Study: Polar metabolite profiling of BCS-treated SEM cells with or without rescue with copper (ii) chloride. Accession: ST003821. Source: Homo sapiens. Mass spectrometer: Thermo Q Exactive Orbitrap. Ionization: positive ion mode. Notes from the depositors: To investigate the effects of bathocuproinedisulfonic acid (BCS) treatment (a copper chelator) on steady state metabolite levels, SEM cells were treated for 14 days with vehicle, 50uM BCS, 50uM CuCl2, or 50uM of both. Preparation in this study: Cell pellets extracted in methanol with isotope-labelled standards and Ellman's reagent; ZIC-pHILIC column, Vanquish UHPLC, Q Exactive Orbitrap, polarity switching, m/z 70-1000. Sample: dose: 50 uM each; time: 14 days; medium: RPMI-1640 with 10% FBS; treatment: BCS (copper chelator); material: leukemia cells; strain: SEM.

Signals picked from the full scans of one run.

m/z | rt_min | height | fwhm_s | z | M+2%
421.316 | 1.87 | 4.8e5 | 10 | - | -
502.041 | 1.87 | 4.8e5 | 7 | - | -
81.617 | 1.87 | 4.8e5 | 9 | - | -
828.548 | 1.87 | 4.6e5 | 9 | - | -
710.506 | 1.87 | 4.2e5 | 7 | - | -
125.000 | 1.87 | 3.8e5 | 22 | - | -
84.283 | 1.87 | 3.2e5 | 13 | - | -
84.731 | 1.87 | 3.2e5 | 10 | - | -
832.237 | 1.87 | 2.8e5 | 7 | - | -
352.320 | 1.90 | 7.5e5 | 12 | - | -
84.396 | 1.90 | 6.4e5 | 13 | - | -
321.241 | 1.90 | 6.4e5 | 13 | - | -
81.505 | 1.90 | 6.2e5 | 12 | - | -
728.518 | 1.90 | 6.1e5 | 12 | 1 | -
692.552 | 1.90 | 6.0e5 | 15 | - | -
397.177 | 1.90 | 5.9e5 | 10 | - | -
295.189 | 1.90 | 5.9e5 | 10 | - | -
78.173 | 1.90 | 5.6e5 | 6 | - | -
864.635 | 1.90 | 5.4e5 | 10 | - | -
295.226 | 1.90 | 4.9e5 | 12 | - | -
457.303 | 1.90 | 4.5e5 | 10 | - | -
221.117 | 1.90 | 4.2e5 | 7 | - | -
337.236 | 1.90 | 3.8e5 | 18 | - | -
760.213 | 1.90 | 3.7e5 | 15 | - | -
395.035 | 1.90 | 2.9e5 | 7 | - | -
736.523 | 1.90 | 2.8e5 | 12 | - | -
78.503 | 1.90 | 2.8e5 | 7 | - | -
81.170 | 1.90 | 2.7e5 | 6 | - | -
477.379 | 1.92 | 6.0e5 | 15 | - | -
742.570 | 1.92 | 5.0e5 | 16 | 1 | -
293.174 | 1.92 | 4.3e5 | 23 | - | -
209.117 | 1.92 | 4.2e5 | 16 | - | -
251.000 | 1.92 | 4.2e5 | 10 | - | -
297.241 | 1.92 | 4.2e5 | 12 | - | -
237.112 | 1.92 | 3.8e5 | 7 | - | -
369.237 | 1.92 | 3.8e5 | 7 | - | -
692.516 | 1.92 | 3.2e5 | 12 | - | -
818.634 | 1.92 | 2.7e5 | 9 | - | -
86.066 | 1.92 | 2.6e5 | 9 | - | -
207.174 | 1.94 | 7.4e5 | 10 | - | -
549.979 | 1.94 | 7.2e5 | 12 | - | -
336.325 | 1.94 | 7.1e5 | 21 | - | -
811.663 | 1.94 | 6.6e5 | 12 | - | -
293.211 | 1.94 | 5.8e5 | 13 | - | -
284.221 | 1.94 | 4.9e5 | 12 | - | -
267.195 | 1.94 | 4.3e5 | 9 | - | -
277.179 | 1.94 | 4.2e5 | 22 | - | -
785.645 | 1.94 | 4.1e5 | 18 | - | -
159.065 | 1.94 | 4.1e5 | 18 | - | -
530.287 | 1.94 | 4.1e5 | 6 | - | -
364.196 | 1.94 | 4.0e5 | 7 | - | -
235.169 | 1.94 | 3.8e5 | 16 | - | -
218.138 | 1.94 | 3.7e5 | 7 | - | -
729.586 | 1.94 | 3.4e5 | 10 | - | -
279.231 | 1.94 | 3.2e5 | 13 | - | -
151.112 | 1.94 | 3.0e5 | 18 | - | -
335.221 | 1.97 | 7.9e5 | 15 | - | -
243.183 | 1.97 | 7.1e5 | 7 | - | -
384.294 | 1.97 | 6.7e5 | 7 | - | -
233.153 | 1.97 | 6.2e5 | 10 | - | -
263.164 | 1.97 | 6.0e5 | 10 | - | -
321.205 | 1.97 | 6.0e5 | 7 | - | -
279.180 | 1.97 | 5.6e5 | 6 | - | -
278.094 | 1.97 | 5.4e5 | 7 | - | -
331.002 | 1.97 | 5.4e5 | 13 | - | -
247.169 | 1.97 | 5.3e5 | 9 | - | -
291.195 | 1.97 | 5.2e5 | 18 | - | -
305.210 | 1.97 | 5.1e5 | 12 | - | -
380.035 | 1.97 | 4.9e5 | 9 | - | -
307.226 | 1.97 | 4.8e5 | 9 | - | -
293.195 | 1.97 | 4.6e5 | 7 | - | -
501.114 | 1.97 | 4.3e5 | 12 | - | -
305.247 | 1.97 | 4.2e5 | 10 | - | -
289.216 | 1.97 | 4.0e5 | 12 | - | -
297.184 | 1.97 | 4.0e5 | 21 | - | -
281.174 | 1.97 | 3.9e5 | 15 | - | -
78.285 | 1.97 | 3.9e5 | 13 | - | -
309.205 | 1.97 | 3.9e5 | 12 | - | -
300.216 | 1.97 | 3.5e5 | 7 | - | -
256.227 | 1.97 | 3.3e5 | 10 | - | -
193.122 | 1.97 | 3.2e5 | 24 | - | -
294.205 | 1.97 | 2.9e5 | 19 | - | -
169.122 | 1.97 | 2.7e5 | 16 | - | -
287.237 | 1.97 | 2.6e5 | 10 | - | -
209.060 | 1.99 | 8.2e5 | 9 | - | -
316.211 | 1.99 | 8.1e5 | 9 | - | -
303.231 | 1.99 | 7.7e5 | 13 | - | -
233.174 | 1.99 | 7.2e5 | 7 | - | -
717.585 | 1.99 | 6.3e5 | 18 | - | -
101.060 | 1.99 | 6.1e5 | 15 | - | -
255.159 | 1.99 | 5.8e5 | 9 | - | -
117.091 | 1.99 | 5.7e5 | 10 | - | -
175.148 | 1.99 | 5.5e5 | 12 | - | -
249.185 | 1.99 | 5.2e5 | 12 | - | -
345.205 | 1.99 | 4.6e5 | 6 | - | -
352.247 | 1.99 | 4.4e5 | 13 | - | -
303.195 | 1.99 | 4.3e5 | 13 | - | -
269.138 | 1.99 | 4.1e5 | 9 | - | -
237.185 | 1.99 | 3.9e5 | 10 | - | -
368.241 | 1.99 | 3.6e5 | 15 | - | -
